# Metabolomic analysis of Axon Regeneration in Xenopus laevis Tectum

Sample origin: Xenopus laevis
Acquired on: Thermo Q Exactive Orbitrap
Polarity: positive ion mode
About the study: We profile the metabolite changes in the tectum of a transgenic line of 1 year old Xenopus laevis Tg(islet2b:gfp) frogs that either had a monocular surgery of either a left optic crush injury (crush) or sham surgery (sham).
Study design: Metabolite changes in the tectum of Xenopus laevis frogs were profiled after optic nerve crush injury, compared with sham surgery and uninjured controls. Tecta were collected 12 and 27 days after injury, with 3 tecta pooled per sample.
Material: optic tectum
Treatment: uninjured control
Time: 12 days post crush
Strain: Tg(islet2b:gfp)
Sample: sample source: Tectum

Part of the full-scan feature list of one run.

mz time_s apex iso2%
123.0551 128 8.6e4 -
91.0536 128 8.5e4 -
673.3391 128 8.1e4 -
198.0971 129 2.9e5 -
137.0585 129 2.0e5 -
195.1221 129 1.8e5 -
82.0529 129 9.8e4 -
353.1440 135 1.0e6 -
233.2004 135 1.0e6 -
476.3049 135 9.4e5 -
321.1298 135 9.2e5 -
180.0584 135 8.8e5 -
620.4346 135 8.7e5 -
566.3434 135 8.6e5 38
349.1819 135 8.6e5 -
118.0861 135 8.6e5 -
314.3041 135 8.6e5 -
365.1560 135 8.4e5 -
654.3954 135 8.3e5 20
273.1662 135 7.8e5 -
228.2678 135 7.8e5 -
132.1016 135 7.7e5 -
587.2729 135 7.6e5 -
95.0606 135 7.6e5 -
198.0971 135 7.5e5 -
139.1226 135 7.2e5 -
522.3174 135 6.9e5 41
409.1819 135 6.9e5 -
597.3379 135 6.8e5 -
141.1382 135 6.8e5 -
100.1122 135 6.6e5 -
698.4217 135 6.4e5 -
81.0451 135 6.4e5 -
664.4608 135 6.3e5 -
478.2914 135 6.2e5 -
414.1463 135 6.2e5 -
553.3117 135 6.0e5 -
368.4236 135 5.9e5 -
116.1069 135 5.9e5 -
318.2780 135 5.9e5 -
340.3198 135 5.9e5 -
328.2317 135 5.8e5 -
348.3248 135 5.8e5 -
212.1485 135 5.8e5 -
641.3643 135 5.6e5 -
374.3403 135 5.5e5 -
453.2079 135 5.5e5 -
195.1221 135 5.5e5 -
631.2988 135 5.4e5 44
277.1130 135 5.4e5 -
132.0029 135 5.3e5 -
277.1039 135 5.3e5 -
271.2734 135 5.2e5 -
240.1797 135 5.2e5 -
133.0757 135 5.2e5 -
312.2885 135 5.1e5 -
285.2891 135 5.0e5 -
708.4871 135 5.0e5 -
155.1440 135 4.9e5 -
119.1178 135 4.9e5 -
69.0453 135 4.8e5 -
444.3304 135 4.7e5 -
313.1973 135 4.6e5 -
493.3117 135 4.5e5 -
313.3201 135 4.4e5 -
393.2078 135 4.2e5 -
111.0917 135 4.1e5 -
368.3509 135 4.1e5 -
258.2781 135 4.0e5 -
308.2421 135 3.9e5 -
497.2341 135 3.9e5 -
388.3922 135 3.8e5 -
421.3157 135 3.8e5 -
137.0584 135 3.8e5 -
719.3508 135 3.7e5 -
393.2844 135 3.7e5 -
121.0161 135 3.6e5 -
208.1172 135 3.6e5 -
359.2213 135 3.6e5 -
270.2782 135 3.5e5 -
299.3046 135 3.5e5 -
366.2908 135 3.4e5 -
251.1845 135 3.4e5 -
130.1588 135 3.4e5 -
242.2833 135 3.3e5 -
675.3246 135 3.3e5 -
685.3897 135 3.3e5 -
543.2464 135 3.3e5 -
296.2937 135 3.2e5 -
499.2207 135 3.2e5 -
509.2857 135 3.1e5 -
239.1480 135 3.1e5 -
372.2578 135 3.1e5 -
612.3662 135 3.1e5 -
537.3375 135 3.0e5 -
483.2467 135 3.0e5 -
786.4739 135 2.9e5 -
127.1228 135 2.9e5 -
270.3145 135 2.9e5 -
195.1486 135 2.9e5 -
371.0909 135 2.9e5 -
153.1381 135 2.9e5 -
460.2678 135 2.9e5 -
414.3349 135 2.8e5 -
449.2856 135 2.8e5 -
472.3615 135 2.8e5 -
233.0778 135 2.8e5 -
437.2341 135 2.7e5 -
336.2361 135 2.7e5 -
483.1635 135 2.6e5 -
338.2595 135 2.6e5 -
119.0853 135 2.5e5 -
400.3043 135 2.5e5 -
541.2598 135 2.5e5 -
101.1075 135 2.5e5 -
550.2645 135 2.5e5 -
525.2862 135 2.4e5 -
482.4036 135 2.4e5 -
91.0544 135 2.4e5 -
527.2727 135 2.4e5 -
268.2108 135 2.4e5 -
696.4353 135 2.3e5 -
729.4164 135 2.2e5 -
742.4471 135 2.2e5 -
115.1229 135 2.2e5 -
387.0855 135 2.2e5 -
160.1327 135 2.2e5 -
589.2694 135 2.2e5 -
677.3219 135 2.1e5 -
220.0896 135 2.1e5 -
390.3352 135 2.1e5 -
230.2470 135 2.1e5 -
114.1276 135 2.1e5 -
228.2315 135 2.1e5 -
506.3227 135 2.1e5 -
71.0820 135 2.1e5 -
528.2760 135 2.1e5 -
312.3613 135 2.0e5 -
462.3480 135 1.9e5 -
81.9882 135 1.9e5 -
615.3246 135 1.9e5 -
796.5391 135 1.9e5 -
752.5127 135 1.9e5 -
202.1795 135 1.9e5 -
97.0762 135 1.9e5 -
516.3878 135 1.9e5 -
512.4137 135 1.9e5 -
368.2879 135 1.8e5 -
570.4556 135 1.8e5 -
585.2860 135 1.8e5 -
330.3143 135 1.8e5 -
296.2420 135 1.8e5 -
571.2986 135 1.8e5 -
331.2079 135 1.8e5 -
430.2422 135 1.8e5 -
82.0529 135 1.8e5 -
215.1247 135 1.8e5 -
468.3878 135 1.7e5 -
480.2883 135 1.7e5 -
438.3774 135 1.7e5 -
336.2730 135 1.7e5 -
629.3121 135 1.6e5 -
380.3355 135 1.6e5 -
129.1384 135 1.6e5 -
144.1379 135 1.6e5 -
428.3355 135 1.6e5 -
280.1898 135 1.6e5 -
830.4987 135 1.5e5 -
123.0551 135 1.5e5 -
625.3894 135 1.5e5 -
321.2970 135 1.4e5 -
94.0654 135 1.4e5 -
358.2574 135 1.3e5 -
398.2400 135 1.3e5 -
158.1534 135 1.3e5 -
155.1174 135 1.3e5 -
405.0519 135 1.3e5 -
155.1538 135 1.3e5 -
495.0884 135 1.3e5 -
474.2900 135 1.2e5 -
114.1106 135 1.2e5 -
556.4396 135 1.1e5 -
560.4138 135 1.1e5 -
529.2696 135 1.1e5 -
550.3485 135 1.1e5 -
340.3925 135 1.1e5 -
526.4294 135 1.1e5 -
573.2950 135 1.1e5 -
701.4221 135 1.1e5 -
416.2839 135 1.0e5 -
673.3385 135 1.0e5 -
504.3358 135 1.0e5 -
295.0874 135 1.0e5 -
484.3825 135 1.0e5 -
286.2729 135 9.6e4 -
740.4607 135 9.2e4 -
87.7070 135 9.1e4 -
196.1074 135 9.0e4 -
91.0536 135 8.9e4 -
378.1966 135 8.8e4 -
